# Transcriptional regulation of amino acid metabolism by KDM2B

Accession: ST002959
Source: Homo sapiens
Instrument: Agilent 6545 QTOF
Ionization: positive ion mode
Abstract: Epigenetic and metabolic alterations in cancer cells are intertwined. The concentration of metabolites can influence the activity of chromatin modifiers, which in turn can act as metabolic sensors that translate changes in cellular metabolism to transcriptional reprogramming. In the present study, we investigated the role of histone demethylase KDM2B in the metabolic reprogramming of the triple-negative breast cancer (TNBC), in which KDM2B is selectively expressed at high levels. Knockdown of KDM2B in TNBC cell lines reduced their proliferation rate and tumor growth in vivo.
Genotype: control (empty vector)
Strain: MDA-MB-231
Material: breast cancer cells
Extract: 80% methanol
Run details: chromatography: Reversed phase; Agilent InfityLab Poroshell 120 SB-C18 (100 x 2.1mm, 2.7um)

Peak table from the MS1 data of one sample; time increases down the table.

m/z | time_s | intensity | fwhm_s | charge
870.6962 | 1050 | 2.4e5 | 5 | -
319.2947 | 1050 | 2.3e5 | 57 | -
311.2570 | 1050 | 1.7e5 | 7 | -
431.4472 | 1050 | 1.4e6 | 79 | -
133.0792 | 1050 | 9.1e5 | 10 | -
610.6227 | 1050 | 7.1e5 | 21 | -
389.2676 | 1050 | 3.6e5 | 3 | -
520.3536 | 1050 | 3.2e5 | 9 | -
325.3093 | 1050 | 2.2e5 | 14 | -
439.4324 | 1050 | 1.8e5 | 3 | -
400.3968 | 1050 | 1.6e5 | 35 | -
388.3411 | 1051 | 7.5e5 | 7 | -
395.4010 | 1051 | 5.6e5 | 3 | -
554.1744 | 1051 | 4.0e5 | 6 | 1
496.3389 | 1051 | 3.2e5 | 5 | -
416.3724 | 1051 | 2.9e5 | 8 | -
342.3359 | 1051 | 2.2e5 | 8 | -
583.5945 | 1052 | 2.5e5 | 18 | -
353.2212 | 1052 | 2.2e5 | 37 | -
144.1379 | 1052 | 2.2e5 | 115 | -
129.1020 | 1052 | 1.8e5 | 51 | -
280.2630 | 1053 | 7.2e5 | 4 | -
414.4110 | 1053 | 6.2e5 | 20 | -
130.0496 | 1053 | 4.0e5 | 17 | -
357.3100 | 1053 | 3.4e5 | 3 | -
185.1644 | 1053 | 2.9e5 | 239 | -
91.0393 | 1053 | 2.6e5 | 7 | -
422.3242 | 1053 | 2.1e5 | 19 | -
83.0607 | 1053 | 1.7e5 | 13 | -
386.3617 | 1053 | 1.1e6 | 8 | -
387.3649 | 1053 | 8.4e5 | 55 | -
361.3126 | 1053 | 4.0e5 | 74 | -
952.8676 | 1053 | 3.1e5 | 73 | -
340.3475 | 1053 | 2.9e5 | 3 | -
473.4562 | 1053 | 2.7e5 | 64 | -
869.6924 | 1053 | 2.4e5 | 11 | -
211.1798 | 1053 | 2.4e5 | 84 | -
604.3351 | 1053 | 2.4e5 | 6 | 1
567.5714 | 1054 | 1.3e6 | 48 | -
582.5925 | 1054 | 5.7e5 | 25 | -
397.3779 | 1054 | 3.5e5 | 6 | -
535.4378 | 1054 | 3.5e5 | 17 | -
136.1117 | 1054 | 2.9e5 | 4 | -
587.3084 | 1054 | 2.4e5 | 8 | -
311.1843 | 1054 | 1.9e5 | 46 | -
458.4382 | 1055 | 4.8e5 | 56 | -
906.5711 | 1055 | 2.3e5 | 5 | 1
534.4348 | 1056 | 9.5e5 | 17 | -
531.4614 | 1056 | 6.5e5 | 63 | -
275.1634 | 1056 | 2.8e5 | 20 | -
306.2993 | 1056 | 1.9e5 | 17 | -
441.2971 | 1057 | 7.2e5 | 26 | 1
587.5473 | 1057 | 6.0e5 | 36 | -
314.2682 | 1057 | 4.0e5 | 5 | -
554.4464 | 1057 | 3.8e5 | 43 | -
169.1330 | 1057 | 2.5e5 | 4 | -
317.2676 | 1057 | 1.9e5 | 3 | -
483.4577 | 1057 | 1.8e5 | 15 | -
439.4138 | 1057 | 1.8e5 | 5 | -
443.4443 | 1057 | 7.2e5 | 55 | -
572.4857 | 1057 | 3.2e5 | 38 | -
334.2938 | 1057 | 3.1e5 | 5 | -
568.1905 | 1057 | 1.5e5 | 31 | -
492.4043 | 1058 | 8.9e5 | 10 | -
571.5288 | 1058 | 4.5e5 | 22 | -
136.0614 | 1058 | 3.2e5 | 8 | -
611.6257 | 1058 | 2.9e5 | 28 | -
415.4136 | 1058 | 2.6e5 | 27 | -
960.9657 | 1058 | 1.6e5 | 9 | -
298.2732 | 1058 | 1.5e5 | 5 | -
378.3563 | 1058 | 1.5e5 | 10 | -
272.2572 | 1059 | 6.5e5 | 5 | -
517.4610 | 1059 | 3.5e5 | 65 | -
450.3569 | 1059 | 3.0e5 | 15 | -
348.2736 | 1059 | 1.7e5 | 6 | -
253.2520 | 1059 | 1.7e5 | 4 | -
381.3724 | 1059 | 1.7e5 | 13 | -
518.4571 | 1059 | 6.5e5 | 90 | 1
255.2313 | 1059 | 6.4e5 | 5 | -
237.2207 | 1059 | 2.9e5 | 7 | -
532.4730 | 1059 | 2.8e5 | 23 | -
287.2358 | 1059 | 2.7e5 | 6 | -
293.1738 | 1059 | 2.4e5 | 23 | -
174.9874 | 1059 | 2.0e5 | 34 | -
269.2467 | 1059 | 1.7e5 | 5 | -
328.2831 | 1059 | 1.6e5 | 8 | -
284.2943 | 1059 | 1.6e5 | 10 | -
100.1122 | 1060 | 1.2e6 | 104 | -
199.1797 | 1060 | 8.6e5 | 138 | -
472.4532 | 1060 | 7.2e5 | 59 | -
327.2991 | 1060 | 6.7e5 | 4 | -
522.4362 | 1060 | 5.3e5 | 26 | -
127.0724 | 1060 | 4.1e5 | 79 | -
169.0855 | 1060 | 2.6e5 | 11 | -
426.3827 | 1060 | 2.2e5 | 43 | -
638.6535 | 1060 | 1.9e5 | 24 | -
507.3865 | 1060 | 1.6e5 | 9 | -
153.0051 | 1061 | 2.3e5 | 5 | -
213.1591 | 1061 | 1.7e5 | 21 | -
368.4245 | 1062 | 8.6e5 | 6 | 1
251.0459 | 1062 | 3.3e5 | 12 | -
163.1323 | 1062 | 1.8e5 | 5 | -
290.1586 | 1063 | 2.4e5 | 122 | -
300.2890 | 1064 | 7.4e5 | 6 | 1
157.1332 | 1064 | 4.9e5 | 261 | -
109.0316 | 1064 | 2.8e5 | 147 | -
514.4494 | 1064 | 2.7e5 | 24 | -
453.4296 | 1064 | 2.4e5 | 42 | -
358.2940 | 1064 | 1.6e5 | 8 | -
409.3847 | 1064 | 1.3e6 | 112 | -
116.1433 | 1064 | 1.2e6 | 192 | -
242.2108 | 1064 | 6.4e5 | 58 | -
344.2245 | 1064 | 6.2e5 | 12 | -
734.7549 | 1064 | 4.9e5 | 10 | 1
353.2210 | 1064 | 2.1e5 | 23 | -
423.4011 | 1064 | 1.9e5 | 44 | -
557.4735 | 1064 | 1.7e5 | 22 | -
327.2882 | 1064 | 1.7e5 | 10 | -
375.3281 | 1064 | 1.6e5 | 20 | -
702.5341 | 1065 | 1.0e6 | 9 | 1
467.4624 | 1065 | 9.6e5 | 64 | -
350.3257 | 1065 | 5.6e5 | 12 | -
136.1117 | 1065 | 4.0e5 | 9 | -
269.2581 | 1065 | 3.1e5 | 8 | -
249.2204 | 1065 | 2.1e5 | 6 | -
377.3253 | 1065 | 2.0e5 | 6 | -
237.0774 | 1065 | 1.7e5 | 129 | -
494.1723 | 1065 | 1.6e5 | 19 | -
268.2708 | 1065 | 1.5e5 | 15 | -
394.3510 | 1066 | 1.2e6 | 11 | -
509.5039 | 1066 | 9.9e5 | 14 | -
130.1588 | 1066 | 6.5e5 | 259 | -
586.5107 | 1066 | 5.6e5 | 50 | -
746.5607 | 1066 | 5.4e5 | 8 | 1
730.7253 | 1066 | 5.2e5 | 6 | 1
439.3799 | 1066 | 5.1e5 | 10 | -
258.2782 | 1066 | 4.5e5 | 106 | -
346.2943 | 1066 | 3.3e5 | 10 | -
449.3764 | 1066 | 2.7e5 | 47 | -
381.3828 | 1066 | 2.1e5 | 8 | -
399.3461 | 1066 | 1.9e5 | 29 | -
930.8352 | 1066 | 1.5e5 | 6 | -
410.3894 | 1066 | 3.9e5 | 88 | -
790.5864 | 1066 | 3.0e5 | 8 | 1
440.4278 | 1066 | 2.1e5 | 37 | -
139.0417 | 1066 | 1.9e5 | 19 | -
834.6123 | 1066 | 1.7e5 | 8 | -
298.2732 | 1066 | 1.7e5 | 4 | -
200.1637 | 1067 | 1.2e6 | 6 | 1
498.4683 | 1067 | 4.1e5 | 64 | -
480.4580 | 1067 | 3.5e5 | 57 | -
466.4431 | 1067 | 3.3e5 | 43 | -
312.2885 | 1067 | 2.3e5 | 3 | -
558.4701 | 1067 | 2.1e5 | 88 | -
681.4355 | 1067 | 2.0e5 | 30 | -
284.2658 | 1067 | 1.8e5 | 16 | -
403.3522 | 1067 | 1.8e5 | 5 | -
309.2886 | 1068 | 7.9e5 | 9 | -
576.5185 | 1068 | 6.8e5 | 64 | -
251.2364 | 1068 | 6.0e5 | 5 | -
508.4206 | 1068 | 5.4e5 | 59 | -
510.5065 | 1068 | 4.3e5 | 13 | -
373.3652 | 1068 | 2.4e5 | 8 | -
311.2936 | 1068 | 2.0e5 | 12 | -
459.4407 | 1068 | 1.8e5 | 44 | -
388.3671 | 1068 | 1.8e5 | 10 | -
432.4382 | 1068 | 1.7e5 | 11 | -
396.4079 | 1068 | 1.5e5 | 6 | -
571.4598 | 1068 | 1.3e6 | 10 | -
509.3191 | 1068 | 8.9e5 | 7 | 1
568.4991 | 1068 | 3.5e5 | 5 | -
468.3528 | 1068 | 1.7e5 | 5 | -
125.0959 | 1068 | 1.6e5 | 41 | -
324.3071 | 1069 | 3.6e5 | 57 | -
348.2735 | 1069 | 3.1e5 | 3 | -
417.2988 | 1069 | 2.4e5 | 10 | -
564.3965 | 1069 | 1.8e5 | 6 | -
688.5600 | 1069 | 1.5e5 | 44 | -
215.1820 | 1070 | 3.0e5 | 39 | -
284.2939 | 1070 | 1.5e5 | 9 | -
527.4641 | 1070 | 1.4e6 | 66 | -
714.5855 | 1070 | 2.1e5 | 26 | -
229.0552 | 1070 | 1.5e5 | 37 | -
395.4059 | 1071 | 2.6e5 | 5 | -
314.2763 | 1071 | 1.7e5 | 9 | -
650.6612 | 1072 | 6.7e5 | 4 | 1
488.3923 | 1072 | 2.2e5 | 10 | -
450.4482 | 1072 | 1.8e5 | 6 | -
263.2359 | 1072 | 1.7e5 | 12 | -
347.3325 | 1073 | 4.1e5 | 134 | -
301.3206 | 1073 | 2.5e5 | 4 | -
330.2994 | 1073 | 3.8e5 | 10 | -
153.0573 | 1073 | 2.8e5 | 19 | -
169.1330 | 1073 | 2.5e5 | 30 | -
454.2498 | 1073 | 1.7e5 | 6 | -
485.4555 | 1073 | 1.5e5 | 21 | -
299.2571 | 1074 | 7.2e5 | 5 | -
563.5057 | 1075 | 1.1e6 | 61 | -
354.3358 | 1075 | 6.9e5 | 6 | 1
568.4993 | 1075 | 4.2e5 | 33 | -
